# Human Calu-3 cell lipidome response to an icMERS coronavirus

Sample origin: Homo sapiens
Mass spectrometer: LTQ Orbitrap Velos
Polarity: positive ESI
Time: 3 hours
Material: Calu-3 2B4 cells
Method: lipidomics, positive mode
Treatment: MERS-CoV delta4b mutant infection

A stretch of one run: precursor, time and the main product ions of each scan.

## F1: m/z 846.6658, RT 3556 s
- LARGE (over 20%): 184.0734
- SMALL (up to 20%): 146.9819	663.5653	705.5756	787.5540

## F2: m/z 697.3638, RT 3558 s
- LARGE (over 20%): 305.2839	323.3142	339.9929	680.3470
- SMALL (up to 20%): 679.7098

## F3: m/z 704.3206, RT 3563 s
- LARGE (over 20%): 704.3235
- SMALL (up to 20%): 174.0811	177.9698	184.0738	269.9591	355.9987	364.2797	465.2255	539.0665	560.1331	653.0411

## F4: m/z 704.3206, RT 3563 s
- LARGE (over 20%): 184.0011	339.4073	340.3002	364.2948	365.3119	366.2769	563.5596	685.6324	686.6455
- SMALL (up to 20%): 184.9790	313.3406	341.3151	378.3224	392.3714	605.8372	668.7487	687.6331

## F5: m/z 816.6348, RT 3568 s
- LARGE (over 20%): 184.0121	185.0177
- SMALL (up to 20%): 186.0314	693.6381	757.6085	773.7390

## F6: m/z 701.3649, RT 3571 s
- LARGE (over 20%): 325.3896	326.3900	342.0164	364.3492	365.4225	641.8733	682.7197	683.8171	684.5570
- SMALL (up to 20%): 305.3320	309.1896	339.3489	343.0831	343.9088	376.2856	602.7185	624.7534	628.8030

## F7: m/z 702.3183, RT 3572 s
- LARGE (over 20%): 702.3216
- SMALL (up to 20%): 95.9563	111.9324	179.9000	221.2682	340.3724	343.7179	461.3013	495.2182	601.8342	632.2349	687.3802

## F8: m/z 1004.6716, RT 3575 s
- LARGE (over 20%): 219.1209	384.1981	550.4611	786.5882	834.7221	948.7090
- SMALL (up to 20%): 365.3345	494.3110	568.4911	640.3878	730.6123	752.5070	808.5391	820.6064	836.6518	864.6409	892.6895	986.8003

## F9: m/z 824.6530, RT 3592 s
- LARGE (over 20%): 183.9922	683.6730	765.5933
- SMALL (up to 20%): 641.6436	682.6877

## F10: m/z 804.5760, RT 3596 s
- LARGE (over 20%): 184.0025	605.6027	760.6303	761.6121
- SMALL (up to 20%): 184.9914	414.3077	415.2892	418.4218	446.4504	662.6524	663.6222	680.6411	681.6461	745.5753	759.6241	785.7473	786.7766

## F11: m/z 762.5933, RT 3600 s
- LARGE (over 20%): 183.9841	294.2958
- SMALL (up to 20%): 184.9877	621.6729	637.6157	638.6511	663.5348

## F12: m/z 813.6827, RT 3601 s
- LARGE (over 20%): 184.0256	628.6610	753.6812
- SMALL (up to 20%): 208.0630	606.6562	627.6228	714.7048	715.6053	725.6287	726.6396	752.7053	754.6681	755.7567	771.6509	795.8281

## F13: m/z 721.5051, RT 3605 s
- LARGE (over 20%): 183.9832	185.0343	371.0023
- SMALL (up to 20%): 185.9823	364.2758	372.0179	466.4280	597.6248	623.6948	663.5091	679.6702	703.7064	704.7203	705.5948

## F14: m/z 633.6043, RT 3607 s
- LARGE (over 20%): 265.3052	575.6726	615.6439
- SMALL (up to 20%): 292.3103	293.3114	295.3282	341.3341	342.3840	343.4081	349.2278	559.5168	573.5324	577.5027	597.6532	603.7148	616.5949

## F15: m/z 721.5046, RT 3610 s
- LARGE (over 20%): 184.0503
- SMALL (up to 20%): 185.0289	371.1141	565.6891	580.6428	623.7335	703.7456

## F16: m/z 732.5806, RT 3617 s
- LARGE (over 20%): 364.3217	365.2901	366.2720	367.3278	368.3397	369.3353	392.3229	393.3115	394.3005	714.6240
- SMALL (up to 20%): 184.0123	339.3375	340.3235	341.3117	591.6215	713.6636

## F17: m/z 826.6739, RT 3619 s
- LARGE (over 20%): 184.0734	783.5300
- SMALL (up to 20%): 120.9662	164.0085	185.0771	186.0779	222.0140	487.2214	685.5533

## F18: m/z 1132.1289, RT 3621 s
- LARGE (over 20%): 468.5735	469.5282	565.6279	566.6951	567.7247	685.5591	1114.0250
- SMALL (up to 20%): 281.1332	282.3320	311.3377	555.7195	607.6157	645.8558	969.1022	970.7714	1088.9329	1115.0200

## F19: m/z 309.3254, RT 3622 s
- LARGE (over 20%): 291.3435
- SMALL (up to 20%): 81.0587	81.9445	109.0916	123.0934	134.9267	139.1548	149.0856	151.0728	198.1418	201.0739	209.2684	239.2632	245.1648	249.2442	265.2679	281.2579	292.2867

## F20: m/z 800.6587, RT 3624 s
- LARGE (over 20%): 184.0028	659.6933
- SMALL (up to 20%): 185.0264	658.6807	740.6545	757.6356	782.7681

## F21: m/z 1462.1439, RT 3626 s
- LARGE (over 20%): 392.2995	589.6564	730.7045	731.7133	732.6400	982.9810
- SMALL (up to 20%): 339.3471	340.3787	368.4019	590.7322	621.4891	714.8228	729.9926	952.9766	953.9674	980.6680	981.8075	1444.3560

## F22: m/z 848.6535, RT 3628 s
- LARGE (over 20%): 184.0736	848.6596

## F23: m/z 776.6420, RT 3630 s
- LARGE (over 20%): 184.0350
- SMALL (up to 20%): 184.9833	185.9819	652.7070	776.6432

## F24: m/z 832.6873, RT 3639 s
- LARGE (over 20%): 183.9730	386.2945	418.3284	446.3823	447.3832	448.3334	633.6651	647.6389	691.6627	773.5176	814.6799
- SMALL (up to 20%): 385.2635	387.3038	415.3872	670.6913	774.6726	803.0175	823.3677

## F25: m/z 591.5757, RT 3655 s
- LARGE (over 20%): 308.2952	310.3105
- SMALL (up to 20%): 307.3114	309.3255	311.3139	313.2735	325.3217	327.3372

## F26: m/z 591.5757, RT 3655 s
- LARGE (over 20%): 307.3653	308.3391	309.3755	310.3568	325.3693	327.3913	573.6943
- SMALL (up to 20%): 313.2992	335.3147

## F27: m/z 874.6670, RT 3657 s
- LARGE (over 20%): 183.9972	689.7264	814.5562	815.6563
- SMALL (up to 20%): 309.2925	311.3874	492.4230	564.4768	590.3137	733.8197	773.5903	856.8494

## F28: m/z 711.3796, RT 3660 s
- LARGE (over 20%): 319.3219	337.3523	340.0145	565.6642	587.6398	591.6514	694.4648
- SMALL (up to 20%): 564.6100	586.6562	590.6789	612.6321	613.7020	692.8503	693.8116

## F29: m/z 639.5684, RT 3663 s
- LARGE (over 20%): 93.0695	95.0854	109.1012	121.1012	283.2627	335.3310	639.5674
- SMALL (up to 20%): 91.0540	97.0645	97.1010	107.0854	119.0855	133.1011	135.1169	285.2211	311.2943	312.2967	621.5612

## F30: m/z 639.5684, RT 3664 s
- LARGE (over 20%): 335.3669	621.6655
- SMALL (up to 20%): 203.1683	267.1789	269.1714	283.3053	285.2782	307.2926	311.3148	317.2796	333.2952	481.5705	547.5756	565.6425	581.5779	583.4409	603.6999	622.6886

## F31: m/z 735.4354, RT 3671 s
- LARGE (over 20%): 321.9998	361.3581	379.3688	718.4354
- SMALL (up to 20%): 183.9809	593.6520	594.6202	611.6223	637.5816	717.6545

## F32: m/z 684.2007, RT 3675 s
- LARGE (over 20%): 149.0453	221.0850	225.0434	341.0186	355.0710	359.0294	429.0896
- SMALL (up to 20%): 147.0661	207.0329	239.0957	266.9997	281.0520	285.0105	299.0624	342.0191	356.0715	360.0298	400.9855

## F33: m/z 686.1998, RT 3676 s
- LARGE (over 20%): 149.0450	221.0846	223.0797	225.0432	281.0515	285.0099	341.0180	342.0186	343.0159	355.0703	356.0709	357.0683	359.0291	360.0296	361.0265	429.0891	430.0900	431.0872

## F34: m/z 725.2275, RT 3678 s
- LARGE (over 20%): 361.3451	364.3329	365.3012	600.6456	627.6068	666.6253	681.6218	707.7174
- SMALL (up to 20%): 351.4213	362.3234	386.2828	577.7484	579.7615	584.7363	601.7313	665.8466	682.6003	706.8488

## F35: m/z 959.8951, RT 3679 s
- LARGE (over 20%): 491.5453
- SMALL (up to 20%): 636.5786	796.8160	797.7952	874.7009	875.7715	877.7501	899.6799	900.8486	901.9050	942.0317	942.9241

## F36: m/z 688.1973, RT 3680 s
- LARGE (over 20%): 149.0450	221.0846	223.0807	225.0435	341.0178	342.0184	343.0157	344.0160	345.0132	357.0679	358.0685	359.0609	360.0297	361.0266	362.0266	363.0245	431.0871	433.0840

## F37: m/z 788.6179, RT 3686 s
- LARGE (over 20%): 184.0185
- SMALL (up to 20%): 185.0285	664.6999

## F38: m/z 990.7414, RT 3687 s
- LARGE (over 20%): 648.7291	828.8010	930.7526	972.8959
- SMALL (up to 20%): 407.2459	409.3726	630.7556	666.6989	790.7834	796.8414	809.0876	830.9740	860.9114	931.8906	932.7849	954.8541	972.0300	973.8582

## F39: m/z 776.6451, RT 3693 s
- LARGE (over 20%): 183.9559	184.9566	652.6450
- SMALL (up to 20%): 185.9592	635.6328	776.6410

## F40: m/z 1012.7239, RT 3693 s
- LARGE (over 20%): 1012.7286
- SMALL (up to 20%): 850.6751	851.6793	852.6840

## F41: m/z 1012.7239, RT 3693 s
- LARGE (over 20%): 850.7874	851.7476

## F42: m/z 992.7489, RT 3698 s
- LARGE (over 20%): 650.8549	810.8052	838.7865	932.8705	974.9258	975.9655
- SMALL (up to 20%): 523.5116	631.7172	641.7613	755.9540	812.8613	830.9241	833.8753	857.0447	903.1782	933.8542	934.8599	949.1318

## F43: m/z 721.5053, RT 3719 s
- LARGE (over 20%): 183.9662	580.6229
- SMALL (up to 20%): 184.9704	227.1545	381.3772	579.6151	597.5823	661.5340	663.6760	702.6972	703.6478

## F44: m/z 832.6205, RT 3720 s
- LARGE (over 20%): 446.3983	474.4309
- SMALL (up to 20%): 359.3003	387.3403	420.3760	472.4148	814.6934

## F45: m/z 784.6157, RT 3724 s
- LARGE (over 20%): 184.0735	364.2931	392.3246
- SMALL (up to 20%): 146.9820	207.9983	363.2898	365.2959	391.3209	393.3276	600.5040	601.5076	643.6034	725.5569

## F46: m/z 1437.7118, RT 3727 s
- LARGE (over 20%): 571.5884	657.5189	768.7148	839.9219	842.9855	849.5632	891.5865	972.9220	1074.0151	1087.7695	1129.9921	1209.7609	1319.5966	1362.8901	1378.3859	1379.2087	1391.2340	1419.9944

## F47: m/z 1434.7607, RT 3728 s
- LARGE (over 20%): 567.3335	808.5970	826.9050	894.7655	961.9130	1085.7762	1095.3213	1186.8673	1244.4016	1246.3785	1302.4316	1318.0284	1361.4344	1371.7172	1374.3176	1375.1371	1416.3673	1417.2242

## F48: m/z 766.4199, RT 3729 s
- LARGE (over 20%): 184.0735
- SMALL (up to 20%): 120.9662	146.9820	164.0088	185.0768	279.2690	294.3160	295.3193	322.3467	323.3512	641.5999	668.4752	707.4993	723.5327

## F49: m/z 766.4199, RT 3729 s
- LARGE (over 20%): 183.9801	625.5410	641.6727	668.5568	707.5566	723.6084
- SMALL (up to 20%): 406.4048	603.6594	642.7334	724.2761	747.8346	748.8571	749.6926

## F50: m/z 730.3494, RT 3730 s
- LARGE (over 20%): 339.2899	730.3527
- SMALL (up to 20%): 184.0735	294.3167	367.3212	392.2929

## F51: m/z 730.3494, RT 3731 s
- LARGE (over 20%): 339.2881	364.2619	392.2977
- SMALL (up to 20%): 367.4055	712.6392	713.5207

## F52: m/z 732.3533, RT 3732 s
- LARGE (over 20%): 184.0077
- SMALL (up to 20%): 676.3758	713.8177	714.8262

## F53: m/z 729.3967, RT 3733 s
- LARGE (over 20%): 333.3683	342.0656	352.4116	353.4207	390.2996	669.6569	711.6218	712.4991
- SMALL (up to 20%): 336.3464	339.6641	342.9845	391.3503	392.3663	552.7119	631.7257	666.4585	685.5195	710.1976

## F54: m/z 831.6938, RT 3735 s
- LARGE (over 20%): 184.0052	788.7075	813.7901
- SMALL (up to 20%): 669.7806	690.7081	787.7050

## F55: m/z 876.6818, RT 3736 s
- LARGE (over 20%): 184.0184	735.7252
- SMALL (up to 20%): 592.3458	691.8226	775.6842	816.7560	817.7360	858.9123

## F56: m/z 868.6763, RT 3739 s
- LARGE (over 20%): 183.9743	208.0048	661.7308	683.6697	781.6096	783.5995	809.6887	825.6135
- SMALL (up to 20%): 528.2898	564.3146	727.5754	745.6953	770.7913	808.6125	810.6793	833.8499	850.9536	851.8183

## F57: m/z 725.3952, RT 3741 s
- LARGE (over 20%): 333.3896	340.0376	351.3715	708.3305

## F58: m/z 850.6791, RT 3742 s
- LARGE (over 20%): 709.7332	791.7358
- SMALL (up to 20%): 184.0095	790.7614

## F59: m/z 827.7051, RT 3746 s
- LARGE (over 20%): 183.9831	629.6011	687.6528	785.5750	810.7820
- SMALL (up to 20%): 184.9559	643.6855	666.7053	685.7107	686.6592	727.6393	768.5830	769.5797

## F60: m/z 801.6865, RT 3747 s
- LARGE (over 20%): 184.0163	660.7086
- SMALL (up to 20%): 783.8115

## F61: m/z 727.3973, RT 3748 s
- LARGE (over 20%): 333.3534	340.0994	342.0023	352.3843	353.4165	364.2973	365.2711	586.5774	667.5674	668.6074	669.5307	709.5463	710.3847
- SMALL (up to 20%): 341.0752	363.3821	629.6229	684.6132	708.2250

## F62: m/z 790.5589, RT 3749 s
- LARGE (over 20%): 184.0341	605.6508
- SMALL (up to 20%): 185.0160	649.6591	666.7147

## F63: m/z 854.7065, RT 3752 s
- LARGE (over 20%): 184.0734	671.6144	795.6068
- SMALL (up to 20%): 146.9819	185.0772	670.6106	794.6043

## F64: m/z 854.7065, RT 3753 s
- LARGE (over 20%): 795.6827
- SMALL (up to 20%): 655.6385	794.7302	836.7827

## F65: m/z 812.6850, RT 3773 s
- LARGE (over 20%): 631.7486	632.6722	649.7184
- SMALL (up to 20%): 619.7221	630.8139	633.6889	634.6736	648.7507	650.6857	752.6423

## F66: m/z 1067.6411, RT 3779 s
- LARGE (over 20%): 787.3316	843.3948	844.3978	899.4577	900.4600	955.5204	956.5220
- SMALL (up to 20%): 788.3360	1011.5826	1012.5867

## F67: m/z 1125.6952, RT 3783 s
- LARGE (over 20%): 1065.7410	1067.0007	1067.7970	1091.0474	1107.0912	1108.0948	1108.9099
- SMALL (up to 20%): 803.7211	869.8502	899.6588	964.9179	995.8950	1037.4613	1040.8104	1064.1669	1069.0808	1079.2684	1090.0386

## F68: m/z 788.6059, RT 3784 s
- LARGE (over 20%): 184.0073	647.6790
- SMALL (up to 20%): 603.6288	732.3705

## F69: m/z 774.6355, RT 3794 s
- LARGE (over 20%): 184.0040
- SMALL (up to 20%): 633.7133	731.6061

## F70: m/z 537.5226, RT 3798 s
- LARGE (over 20%): 225.1804	239.2646	263.2712	281.2312	297.2692
- SMALL (up to 20%): 99.1059	113.1244	123.1011	127.0626	141.0356	155.0550	169.1004	183.1326	257.2348	299.2960	351.4019	519.5599	520.2722

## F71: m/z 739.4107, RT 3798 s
- LARGE (over 20%): 339.9960	347.3326	365.3611	619.6476	722.4308
- SMALL (up to 20%): 592.6197	614.7245	615.6620	618.6392	640.6396	641.6534	721.0280	721.7947

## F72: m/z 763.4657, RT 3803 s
- LARGE (over 20%): 184.0080	321.9994	389.4564	407.4625	621.7199
- SMALL (up to 20%): 185.0148	578.5941	620.7517	622.6904	639.6754	643.7805	665.6642	744.8414	745.8661	746.6074

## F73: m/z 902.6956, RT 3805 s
- LARGE (over 20%): 183.9814	842.7222
- SMALL (up to 20%): 592.5957	719.7888	761.8070	842.0704	843.6727	845.5441	846.5482	883.9743	884.8459

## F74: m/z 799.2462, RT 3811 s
- LARGE (over 20%): 146.9818	184.0733	739.5603
- SMALL (up to 20%): 185.0772	593.5866	594.5897	615.5671	740.5638
